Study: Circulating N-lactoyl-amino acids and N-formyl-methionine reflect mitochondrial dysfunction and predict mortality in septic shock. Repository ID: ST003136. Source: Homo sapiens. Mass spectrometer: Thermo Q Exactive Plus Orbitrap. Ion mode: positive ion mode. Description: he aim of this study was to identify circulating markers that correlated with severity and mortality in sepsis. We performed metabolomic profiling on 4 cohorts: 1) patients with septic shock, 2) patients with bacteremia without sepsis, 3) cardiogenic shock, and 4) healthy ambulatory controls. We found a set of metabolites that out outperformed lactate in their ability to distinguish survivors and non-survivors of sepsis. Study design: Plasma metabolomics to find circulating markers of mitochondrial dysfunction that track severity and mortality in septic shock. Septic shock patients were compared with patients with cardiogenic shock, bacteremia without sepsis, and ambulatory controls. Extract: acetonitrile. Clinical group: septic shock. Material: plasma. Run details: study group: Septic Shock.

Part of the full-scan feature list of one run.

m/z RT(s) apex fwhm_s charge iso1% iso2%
175.086 269 4.8e4 10 - - -
673.307 269 3.9e4 8 - - -
236.021 269 3.8e4 6 - - -
75.031 269 3.3e4 5 - - -
98.984 269 3.0e4 7 - - -
675.322 269 2.9e4 5 - - -
88.076 270 5.5e5 43 1 4 -
192.123 270 5.5e5 8 1 10 -
80.948 270 3.3e5 11 - - -
138.055 270 2.8e5 8 - - -
353.191 270 2.3e5 6 - - -
206.040 270 1.9e5 6 - - -
162.076 270 1.7e5 7 - - -
172.097 270 1.6e5 7 - - -
129.102 270 1.6e5 8 - - -
186.112 270 9.7e4 6 - - -
415.114 270 9.5e4 5 - - -
96.922 270 6.6e4 8 - - -
277.116 270 5.9e4 5 - - -
324.080 270 4.8e4 5 - - -
135.080 270 4.5e4 24 - - -
120.066 270 4.1e4 5 - - -
210.050 270 3.5e4 8 - - -
260.053 271 8.1e5 6 1 8 8
175.058 271 4.5e5 5 - - -
186.076 271 3.8e5 7 1 9 -
262.038 271 3.6e5 8 - - -
74.096 271 2.4e5 19 - - -
230.139 271 2.3e5 6 - - -
104.992 271 2.0e5 18 - - -
128.070 271 1.9e5 8 - - -
306.001 271 1.8e5 6 - - -
277.175 271 1.4e5 5 - - -
126.055 271 1.2e5 10 - - -
184.058 271 1.0e5 5 - - -
128.953 271 8.6e4 7 - - -
73.076 271 6.7e4 12 - - -
147.022 271 5.8e4 6 - - -
585.270 271 5.7e4 6 - - -
190.107 271 5.7e4 7 - - -
302.037 271 5.5e4 5 - - -
107.967 271 5.5e4 7 - - -
235.071 271 4.7e4 6 - - -
103.050 271 4.4e4 24 - - -
348.053 271 3.9e4 7 - - -
117.102 271 3.7e4 22 - - -
154.060 271 3.3e4 12 - - -
338.077 271 3.2e4 6 - - -
255.134 271 3.0e4 5 - - -
114.055 272 8.7e5 5 - - -
114.066 272 6.9e5 10 - - -
168.063 272 6.6e5 6 - - -
204.044 272 6.5e5 5 - - -
132.066 272 6.2e5 5 - - -
926.911 272 4.6e5 6 1 30 -
144.065 272 3.5e5 7 - - -
162.014 272 3.3e5 5 - - -
203.052 272 3.1e5 5 - - -
154.047 272 2.0e5 5 - - -
359.124 272 1.4e5 6 - - -
251.981 272 1.3e5 5 - - -
187.057 272 1.3e5 6 - - -
170.092 272 1.2e5 47 - - -
430.161 272 1.1e5 7 - - -
188.176 272 1.0e5 41 - - -
99.066 272 1.0e5 16 - - -
90.055 272 9.4e4 7 - - -
137.071 272 8.9e4 22 - - -
72.044 272 8.0e4 30 - - -
175.119 272 6.7e4 6 - - -
279.031 272 6.1e4 6 - - -
501.198 272 5.6e4 5 - - -
89.071 272 5.4e4 60 - - -
171.076 272 4.3e4 19 - - -
131.081 272 3.8e4 17 - - -
234.087 272 3.0e4 11 - - -
148.043 274 9.0e5 5 - - -
200.128 274 8.3e5 6 1 9 -
158.117 274 6.2e5 7 - - -
102.037 274 5.0e5 6 - - -
246.095 274 4.3e5 5 - - -
85.028 274 4.1e5 6 - - -
87.026 274 3.9e5 7 - - -
228.117 274 3.8e5 5 - - -
151.058 274 3.3e5 6 - - -
350.120 274 3.0e5 5 - - -
151.056 274 1.7e5 8 - - -
134.031 274 1.4e5 6 - - -
153.057 274 1.3e5 6 - - -
146.027 274 1.3e5 5 - - -
243.139 274 1.1e5 6 - - -
457.160 274 1.0e5 5 - - -
159.065 274 8.7e4 6 - - -
356.140 274 8.3e4 5 - - -
240.120 274 8.1e4 5 - - -
302.196 274 7.7e4 8 - - -
105.000 274 7.5e4 5 - - -
74.023 274 5.8e4 6 - - -
157.061 274 5.0e4 6 - - -
169.061 274 5.0e4 5 - - -
88.021 274 4.2e4 8 - - -
606.327 274 4.0e4 8 - - -
76.039 274 3.9e4 26 - - -
147.076 274 3.7e4 13 - - -
141.041 274 3.0e4 6 - - -
561.072 275 6.9e5 5 - - -
440.006 275 4.8e5 5 - - -
563.069 275 2.3e5 10 - - -
195.113 275 1.5e5 5 - - -
220.151 275 1.0e5 5 - - -
143.082 275 7.9e4 26 - - -
898.148 276 6.9e5 5 1 49 21
519.088 276 5.8e5 5 1 24 -
390.009 276 4.9e5 5 - - -
503.614 276 4.7e5 5 - - -
324.058 276 4.0e5 7 - - -
433.999 276 2.7e5 5 - - -
772.154 276 1.2e5 7 - - -
392.005 276 6.9e4 10 - - -
279.159 276 4.7e4 26 - - -
125.004 277 7.0e5 7 - - -
743.176 277 6.7e5 8 2 90 -
126.012 277 5.0e5 7 - - -
338.236 277 5.0e5 6 - - -
983.239 277 4.5e5 7 1 72 20
335.217 277 4.3e5 4 - - -
167.027 277 4.3e5 6 - - -
156.022 277 3.4e5 8 - - -
239.091 277 2.9e5 6 - - -
184.528 277 2.6e5 8 - - -
243.065 277 2.1e5 10 - - -
368.048 277 1.7e5 8 - - -
183.033 277 1.6e5 7 - - -
463.122 277 1.6e5 5 - - -
120.281 277 1.5e5 7 - - -
485.123 277 1.4e5 10 - - -
211.028 277 1.3e5 7 - - -
198.525 277 1.3e5 7 - - -
920.128 277 1.2e5 10 - - -
258.024 278 7.5e5 6 - - -
732.185 278 4.8e5 7 2 74 -
227.005 278 4.7e5 6 - - -
876.167 278 4.0e5 5 - - -
973.246 278 3.8e5 6 - - -
144.094 278 2.4e5 7 - - -
334.159 278 2.0e5 11 - - -
140.999 278 2.0e5 5 - - -
352.053 278 1.9e5 6 - - -
85.088 278 1.8e5 11 - - -
961.758 278 1.7e5 5 - - -
182.025 278 1.3e5 5 - - -
367.150 278 1.3e5 7 - - -
260.149 278 1.3e5 8 - - -
156.011 278 1.3e5 10 - - -
219.075 278 1.3e5 10 - - -
463.805 278 1.1e5 7 - - -
629.495 278 9.8e4 8 - - -
233.558 278 5.9e4 8 - - -
84.081 280 8.5e5 10 - - -
156.042 280 7.1e5 8 - - -
328.139 280 5.9e5 12 1 22 -
352.244 280 5.8e5 5 - - -
236.162 280 5.2e5 5 - - -
273.121 280 4.5e5 7 - - -
309.178 280 2.4e5 5 - - -
972.246 280 2.1e5 5 2 82 -
751.162 280 1.7e5 6 - - -
262.178 280 1.6e5 6 - - -
700.630 280 1.5e5 7 2 64 -
104.142 280 6.3e4 15 - - -
317.207 281 2.7e5 7 - - -
104.103 281 2.4e5 8 - - -
182.058 281 1.1e5 5 - - -
118.080 282 7.0e5 12 - - -
118.071 282 4.8e5 10 - - -
767.347 282 6.1e4 11 - - -
605.623 283 5.1e5 4 2 62 -
118.079 283 3.5e5 13 - - -
623.044 283 1.3e5 6 - - -
356.140 283 1.0e5 7 - - -
124.039 283 9.7e4 17 - - -
205.097 283 7.7e4 14 - - -
178.086 284 7.7e5 6 - - -
708.134 284 6.8e5 6 - - -
177.134 284 5.4e5 6 - - -
913.155 284 1.4e5 6 - - -
98.096 284 1.4e5 6 - - -
708.635 284 1.2e5 6 - - -
810.644 284 6.0e4 5 - - -
182.072 285 6.5e5 5 - - -
105.104 285 6.3e5 5 - - -
350.120 285 2.6e5 8 - - -
126.066 285 1.4e5 8 - - -
179.004 285 1.1e5 6 - - -
147.117 285 1.0e5 5 - - -
251.196 285 9.0e4 5 - - -
306.029 285 6.6e4 7 - - -
228.010 287 5.2e5 8 - - -
427.023 287 3.3e5 7 - - -
307.026 287 2.6e5 9 - - -
